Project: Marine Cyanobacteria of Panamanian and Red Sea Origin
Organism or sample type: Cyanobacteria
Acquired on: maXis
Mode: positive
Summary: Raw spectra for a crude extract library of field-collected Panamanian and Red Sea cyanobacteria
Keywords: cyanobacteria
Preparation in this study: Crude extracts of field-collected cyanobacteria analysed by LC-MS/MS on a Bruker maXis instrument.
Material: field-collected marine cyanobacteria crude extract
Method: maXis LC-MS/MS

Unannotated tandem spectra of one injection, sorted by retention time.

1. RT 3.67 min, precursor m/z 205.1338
m/z (Th): 121.025 127.045 157.024 178.121 179.126 191.112 196.129 205.132
Rel. Int.: 6 6 6 36 6 6 6 100

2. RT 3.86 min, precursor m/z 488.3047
m/z (Th): 133.081 211.096 227.089 227.140 243.146 251.119 298.047 305.140 313.155 398.704 413.268 414.272 431.284 452.280 470.292 471.299 485.203 485.288 488.299
Rel. Int.: 5 6 5 7 5 7 6 4 6 5 10 7 4 6 11 5 4 6 100

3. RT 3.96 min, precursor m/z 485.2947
m/z (Th): 95.089 183.113 227.144 238.170 295.213 337.255 338.259 412.283 413.276 430.296 431.293 448.302 466.314 467.316 468.315 470.289 474.261 476.289 477.813 483.226 483.259 485.292
Rel. Int.: 24 25 36 24 25 51 26 98 54 100 37 39 87 37 24 35 24 36 24 29 29 33

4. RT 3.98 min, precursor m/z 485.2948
m/z (Th): 86.887 206.879 209.133 213.164 227.140 227.182 319.241 337.249 338.257 412.286 413.282 429.007 430.296 431.292 448.306 449.309 466.317 467.327 470.285 471.296 483.255 485.291
Rel. Int.: 15 15 35 23 40 24 35 30 21 100 42 15 31 24 34 27 96 15 45 17 19 66

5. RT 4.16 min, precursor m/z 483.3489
m/z (Th): 95.081 169.096 173.131 211.149 213.164 215.177 227.144 228.182 319.240 320.248 337.254 338.256 412.285 413.289 430.292 431.299 432.301 448.304 466.316 467.317 468.243 476.292
Rel. Int.: 17 19 15 19 26 18 17 20 20 29 38 28 73 26 100 57 17 45 61 29 16 24

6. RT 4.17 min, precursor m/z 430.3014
m/z (Th): 119.082 121.060 133.098 157.099 158.079 159.118 183.113 185.132 199.147 209.130 210.106 211.142 213.162 218.141 227.142 227.181 229.156 293.232 319.238 337.252 412.283 413.285
Rel. Int.: 11 6 7 8 9 15 11 8 7 17 9 9 10 6 9 8 7 6 7 43 100 24

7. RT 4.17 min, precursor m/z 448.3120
m/z (Th): 107.087 131.086 137.095 146.105 157.099 185.131 209.130 210.134 211.146 213.165 225.161 227.143 227.179 229.161 296.212 319.241 337.253 338.257 412.284 413.287 430.294 431.296
Rel. Int.: 8 8 7 8 19 16 10 7 18 10 10 14 11 7 11 15 32 13 100 54 39 22

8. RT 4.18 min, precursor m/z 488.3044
m/z (Th): 161.133 199.148 209.132 211.150 227.140 319.242 337.252 338.252 412.282 413.270 414.264 430.291 431.300 448.302 466.323 468.236 470.289 471.285 476.785 485.789 486.252 488.298
Rel. Int.: 2 2 2 2 2 2 4 2 8 7 6 5 3 4 2 2 5 3 2 5 4 100

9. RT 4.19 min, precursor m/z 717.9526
m/z (Th): 304.193 337.250 338.251 339.250 412.284 413.288 419.197 430.295 431.297 432.302 448.305 449.305 466.318 467.322 485.289 488.297 489.298 504.262 505.263 506.265 522.275 717.943
Rel. Int.: 6 20 7 5 54 17 4 35 16 5 16 6 46 10 9 22 6 100 30 10 10 39

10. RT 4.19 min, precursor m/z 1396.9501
m/z (Th): 117.067 329.019 337.249 338.252 412.282 413.287 414.290 430.295 431.297 432.301 448.306 449.308 450.315 466.318 467.319 468.320 469.311 931.234 931.622 932.625 933.629 934.631
Rel. Int.: 2 2 8 2 36 11 3 65 13 5 43 14 4 100 40 5 2 2 63 40 14 5

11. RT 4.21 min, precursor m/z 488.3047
m/z (Th): 145.105 157.106 171.117 209.136 227.187 337.250 406.246 412.280 413.267 413.281 414.263 430.297 432.305 448.301 450.230 468.250 470.287 471.284 476.781 485.284 486.251 488.299
Rel. Int.: 3 3 3 3 2 5 3 6 6 6 3 7 2 3 2 3 5 4 4 6 7 100

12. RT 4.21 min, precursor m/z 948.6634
m/z (Th): 319.240 337.253 412.283 413.288 414.288 426.295 430.296 431.293 448.308 449.313 466.317 467.312 481.235 483.345 488.298 489.306 504.259 505.267 718.452 931.628 932.649 933.600
Rel. Int.: 6 12 28 13 6 13 24 16 14 5 10 10 6 7 100 26 13 8 5 9 13 6

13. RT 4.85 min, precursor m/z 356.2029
m/z (Th): 105.070 107.085 121.099 123.084 131.090 140.111 149.095 154.144 172.123 172.145 316.014
Rel. Int.: 100 69 70 63 60 99 90 71 57 70 53

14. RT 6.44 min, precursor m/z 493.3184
m/z (Th): 171.062 214.112 240.166 241.073 343.187 381.185 411.275 422.218 442.198 448.043 493.314
Rel. Int.: 5 5 6 6 5 8 6 4 6 7 100

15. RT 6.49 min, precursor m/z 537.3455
m/z (Th): 139.074 199.104 244.128 261.916 271.149 287.144 425.226 426.226 495.236 537.339
Rel. Int.: 7 10 4 6 3 5 4 4 6 100

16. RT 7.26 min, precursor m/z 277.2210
m/z (Th): 121.030 149.023 150.027 205.088 223.094 246.923
Rel. Int.: 8 100 16 10 4 5

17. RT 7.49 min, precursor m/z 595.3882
m/z (Th): 171.061 186.079 200.100 259.118 301.140 302.145 314.157 317.115 317.214 318.219 319.142 319.230 371.207 457.305 490.080 509.286 509.356 592.887 595.381
Rel. Int.: 3 4 2 2 7 5 2 5 3 4 2 5 3 4 3 4 3 3 100

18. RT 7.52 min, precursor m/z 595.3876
m/z (Th): 199.095 301.141 302.145 315.188 319.228 509.264 510.281 523.318 595.381
Rel. Int.: 3 10 6 2 4 6 3 2 100

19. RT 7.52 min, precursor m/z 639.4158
m/z (Th): 359.218 361.182 553.294 625.458 639.408
Rel. Int.: 4 4 5 6 100

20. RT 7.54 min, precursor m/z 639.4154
m/z (Th): 156.082 230.107 271.149 295.960 297.060 301.143 302.142 368.064 375.206 395.392 527.377 536.201 553.305 601.373 636.458 639.408
Rel. Int.: 3 3 4 4 4 5 3 4 3 4 4 4 6 4 7 100

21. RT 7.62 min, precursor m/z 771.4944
m/z (Th): 163.118 301.144 593.449 635.159 771.487
Rel. Int.: 8 6 8 8 100

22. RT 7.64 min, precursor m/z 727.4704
m/z (Th): 449.305 529.470 562.658 725.515 727.461
Rel. Int.: 3 4 4 4 100

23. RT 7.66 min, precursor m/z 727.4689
m/z (Th): 149.126 219.111 289.149 463.242 675.491
Rel. Int.: 98 64 78 60 100

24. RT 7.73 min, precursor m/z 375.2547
m/z (Th): 126.047 167.043 295.190 317.184 327.053 333.166 373.231 375.250
Rel. Int.: 9 8 9 5 7 5 11 100

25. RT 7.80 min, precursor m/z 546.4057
m/z (Th): 121.066 133.084 135.115 147.079 165.094 177.133 215.053 247.206 248.208 291.230 315.189 336.136 352.946 403.238 465.250 509.366 529.373 530.377 531.377
Rel. Int.: 49 26 16 30 33 22 22 22 17 33 17 14 21 49 22 16 100 37 13

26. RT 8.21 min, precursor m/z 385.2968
m/z (Th): 170.058 181.048 383.194 383.339 385.292
Rel. Int.: 6 4 5 5 100

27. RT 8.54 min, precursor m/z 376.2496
m/z (Th): 118.074 133.100 203.112 218.077 250.121 264.125 313.207 316.219 374.257 374.366 376.246
Rel. Int.: 9 6 8 10 9 7 7 8 11 10 100

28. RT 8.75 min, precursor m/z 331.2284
m/z (Th): 93.070 105.071 113.059 117.070 129.066 130.077 131.091 133.101 145.095 151.113 152.072 159.121 169.102 199.110 199.151 202.143 235.133 283.161 301.220 313.177 329.243 331.224
Rel. Int.: 6 12 5 15 5 7 7 5 4 5 6 6 5 5 6 6 5 6 8 4 8 100

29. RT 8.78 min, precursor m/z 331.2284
m/z (Th): 105.067 119.087 129.068 138.941 139.111 143.089 145.099 157.126 171.113 185.101 185.132 187.111 199.149 239.177 256.983 273.220 301.215 319.707 329.155 329.182 329.242 331.225
Rel. Int.: 6 8 8 6 7 17 8 6 8 5 11 12 7 8 6 7 6 6 8 6 7 100

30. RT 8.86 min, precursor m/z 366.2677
m/z (Th): 121.102 123.118 131.086 133.105 134.102 139.110 147.119 166.128 167.106 176.105 194.119 195.123 199.145 212.128 227.181 245.192 254.146 256.299 269.222 309.219 310.222 325.215
Rel. Int.: 19 12 13 12 10 11 9 9 12 9 32 10 11 30 14 10 10 13 20 100 14 10

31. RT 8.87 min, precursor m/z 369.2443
m/z (Th): 119.087 121.099 133.100 143.086 145.100 147.119 149.130 159.114 161.133 171.118 185.130 187.147 199.148 213.164 215.179 227.177 256.302 269.231 287.236 309.216 310.221 367.215
Rel. Int.: 11 7 11 6 6 10 9 5 9 7 5 5 6 5 6 5 6 6 5 100 13 8

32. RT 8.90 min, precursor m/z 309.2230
m/z (Th): 93.070 95.085 105.069 121.099 131.083 135.117 139.117 147.117 151.115 163.114 168.191 171.117 179.143 181.077 221.152 231.213 235.171 241.194 249.119 277.214 307.173 307.221
Rel. Int.: 11 19 8 12 6 12 9 7 17 8 8 7 19 8 16 6 8 12 7 29 9 100

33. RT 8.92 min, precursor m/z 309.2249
m/z (Th): 91.054 93.070 119.087 121.102 135.118 149.132 150.136 151.110 161.133 165.131 168.096 179.145 180.150 231.206 235.135 235.174 259.211 260.204 277.215 279.213 307.150 307.222
Rel. Int.: 7 10 10 8 8 8 6 14 14 7 6 67 8 7 7 13 10 7 100 7 7 13

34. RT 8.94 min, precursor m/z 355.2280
m/z (Th): 105.068 119.085 121.099 133.976 143.078 145.103 155.079 161.125 165.046 179.085 183.114 193.127 223.145 332.314 335.186 353.178 353.331 355.224
Rel. Int.: 3 8 3 4 5 2 2 2 4 3 2 3 2 5 4 2 3 100

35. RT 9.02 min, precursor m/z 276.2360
m/z (Th): 66.984 94.065 115.079 151.127 151.151 175.032 181.120 183.109
Rel. Int.: 40 100 41 40 40 42 27 32

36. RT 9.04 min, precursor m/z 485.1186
m/z (Th): 223.070 225.041 302.065 483.344 485.113
Rel. Int.: 11 6 5 5 100

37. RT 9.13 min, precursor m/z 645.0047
m/z (Th): 100.997 163.064 204.054 229.082 232.981 240.053 263.037 267.049 293.177 390.043 392.040 413.267 427.029 501.965 519.053 521.054 555.034 559.033 609.014 609.078 611.028 644.999
Rel. Int.: 27 29 26 34 26 26 27 28 36 63 31 30 38 32 40 30 31 29 29 31 51 100

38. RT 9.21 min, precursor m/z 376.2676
m/z (Th): 109.103 131.087 143.084 145.101 155.086 159.115 167.089 171.122 173.133 182.104 185.133 186.137 190.118 199.150 253.198 293.179 311.187 329.199 331.214 342.235 374.244 376.263
Rel. Int.: 10 14 8 9 7 16 7 8 100 10 28 10 9 11 6 10 8 7 9 6 17 88

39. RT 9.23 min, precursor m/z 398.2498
m/z (Th): 148.077 258.230 273.153 310.186 311.158 311.190 396.232 396.401 398.245
Rel. Int.: 7 5 7 7 6 4 13 6 100

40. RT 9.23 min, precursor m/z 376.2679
m/z (Th): 115.064 131.086 132.089 143.084 159.116 161.138 169.103 171.116 173.133 174.136 185.135 199.149 209.137 213.164 255.207 281.191 311.173 311.192 327.673 338.101 374.248 376.263
Rel. Int.: 3 8 2 7 9 4 3 3 67 10 24 4 3 4 3 3 3 3 2 2 11 100

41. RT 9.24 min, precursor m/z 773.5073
m/z (Th): 148.106 311.167 381.242 388.040 395.257 396.229 397.237 398.248 399.247 400.263 401.258 401.301 413.266 414.239 416.257 515.292 603.526 604.540 773.500
Rel. Int.: 8 9 6 9 14 13 7 100 45 10 6 5 8 7 18 9 5 10 19

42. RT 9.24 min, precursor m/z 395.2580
m/z (Th): 146.104 258.233 378.279 379.299 393.236 395.258
Rel. Int.: 41 32 100 41 36 54

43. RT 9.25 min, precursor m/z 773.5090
m/z (Th): 184.079 185.979 311.294 329.192 355.098 383.255 394.274 395.253 396.231 397.243 398.045 398.245 398.410 398.921 399.249 400.252 401.262 403.212 416.256 417.261 650.362 773.504
Rel. Int.: 2 2 1 1 2 2 2 2 2 2 1 100 1 2 24 7 2 1 11 2 2 10

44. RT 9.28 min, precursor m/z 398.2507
m/z (Th): 120.087 135.118 293.187 311.183 359.235 376.254 396.234 398.246
Rel. Int.: 1 2 1 1 3 1 1 100

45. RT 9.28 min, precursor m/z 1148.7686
m/z (Th): 396.232 397.238 398.246 399.249 400.251 401.260 401.453 414.234 416.256 417.259 771.480 772.489 773.500 774.505 775.505 776.508
Rel. Int.: 4 1 100 27 4 1 1 1 9 5 3 2 55 27 9 1

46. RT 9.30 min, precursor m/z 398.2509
m/z (Th): 135.132 159.115 174.047 194.107 219.211 293.182 311.188 359.238 395.240 396.225 398.246
Rel. Int.: 1 1 1 1 1 1 2 1 1 2 100

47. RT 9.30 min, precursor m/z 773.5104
m/z (Th): 396.229 397.233 398.246 399.250 400.251 416.256 417.257 773.501
Rel. Int.: 3 1 100 26 4 11 4 8

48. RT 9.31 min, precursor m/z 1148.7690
m/z (Th): 396.231 397.233 398.247 399.249 400.253 416.257 417.258 771.493 772.486 773.501 774.505 775.506 776.512
Rel. Int.: 3 2 100 29 4 10 4 5 1 39 22 7 2

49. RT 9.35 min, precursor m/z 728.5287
m/z (Th): 136.070 184.085 249.139 255.058 293.178 334.246 349.249 351.170 351.249 353.198 353.265 354.271 355.225 355.271 356.227 357.241 376.264 398.246 399.246 417.263 563.395 668.434
Rel. Int.: 9 9 8 8 11 9 10 11 23 13 61 26 83 8 12 36 13 100 21 9 9 8

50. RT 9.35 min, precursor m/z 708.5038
m/z (Th): 146.060 287.090 331.225 332.229 333.239 334.242 335.142 335.185 335.244 337.259 376.259 398.248 416.270 457.208 538.536 668.429 669.420
Rel. Int.: 2 1 17 5 100 12 2 4 3 2 1 1 2 2 2 1 2

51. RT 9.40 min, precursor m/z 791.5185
m/z (Th): 301.152 375.850 376.275 394.333 398.241 399.247 412.275 413.262 414.219 414.272 415.224 415.287 416.255 417.198 417.260 419.193 419.264 421.242 434.256 605.295 776.409 789.489
Rel. Int.: 6 7 12 7 14 5 5 31 11 11 11 8 100 6 47 5 10 8 5 7 5 7

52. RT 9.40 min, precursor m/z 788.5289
m/z (Th): 301.137 302.150 327.244 351.229 367.274 377.272 378.268 398.245 411.249 412.249 413.264 414.216 414.264 415.215 415.272 416.257 417.262 540.649
Rel. Int.: 13 11 8 6 6 6 9 6 23 5 31 33 9 16 14 100 29 8

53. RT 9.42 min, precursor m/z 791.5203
m/z (Th): 301.137 352.230 376.266 377.255 398.243 413.264 414.214 414.264 415.224 415.285 416.256 417.211 417.260 418.261 419.736 421.255 434.267 484.207 791.516
Rel. Int.: 6 6 8 11 11 43 39 20 14 6 100 12 23 9 9 13 13 8 5

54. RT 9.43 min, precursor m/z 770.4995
m/z (Th): 398.246 399.248 400.253 416.255 417.258 583.365
Rel. Int.: 100 22 2 10 2 1

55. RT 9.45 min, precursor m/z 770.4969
m/z (Th): 377.266 398.246 399.249 400.256 416.257 417.259
Rel. Int.: 1 100 20 2 10 2

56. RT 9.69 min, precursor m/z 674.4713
m/z (Th): 213.156 219.178 267.121 269.134 323.187 324.186 333.173 335.216 365.253 379.250 415.167 433.187 527.302 528.321 545.313 546.304 548.328 585.276 640.281 671.398 672.943
Rel. Int.: 28 41 67 22 79 35 22 40 30 20 22 25 40 23 100 30 19 29 22 19 23

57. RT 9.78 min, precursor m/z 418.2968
m/z (Th): 135.047 153.056 155.079 171.067 416.270 418.294
Rel. Int.: 28 100 37 90 66 46

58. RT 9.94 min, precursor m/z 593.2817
m/z (Th): 174.131 234.149 254.144 309.209 322.188 327.691 460.227 461.242 470.334 473.233 505.224 530.358 533.252 534.258 564.225 566.310 590.359 590.478 591.258 591.329 591.376 593.277
Rel. Int.: 5 7 5 5 5 5 9 5 5 6 7 7 27 15 8 5 8 5 5 5 17 100

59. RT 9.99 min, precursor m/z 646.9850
m/z (Th): 125.018 155.083 173.136 237.113 276.022 290.135 304.052 390.048 392.045 426.027 428.018 430.013 464.001 465.996 544.010 545.019 578.984 580.986 609.011 643.988 644.983 646.979
Rel. Int.: 12 12 15 12 18 14 17 24 22 21 19 12 13 18 17 14 19 14 17 12 66 100

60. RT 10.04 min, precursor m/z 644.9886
m/z (Th): 188.002 223.006 264.026 265.056 281.093 299.047 318.095 390.048 392.040 426.021 428.021 463.998 469.078 497.975 537.063 541.023 543.010 579.981 611.005 616.980 642.987 644.981
Rel. Int.: 7 8 11 15 7 7 7 10 7 12 14 7 12 9 7 8 8 11 11 10 39 100

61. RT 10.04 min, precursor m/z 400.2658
m/z (Th): 340.231 362.262 381.315 383.321 400.260
Rel. Int.: 7 8 9 9 100

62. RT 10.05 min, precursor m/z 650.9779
m/z (Th): 177.115 214.066 250.030 267.042 267.066 287.050 292.178 318.086 326.014 433.102 437.115 539.949 546.032 546.996 611.004 612.996 615.388 646.977 647.977 648.976 649.447 650.974
Rel. Int.: 7 8 7 13 11 8 8 10 8 9 7 8 10 13 12 8 8 22 42 100 8 47

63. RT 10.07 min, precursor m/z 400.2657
m/z (Th): 239.240 306.793 333.249 379.280 398.404 400.262
Rel. Int.: 8 7 5 7 6 100
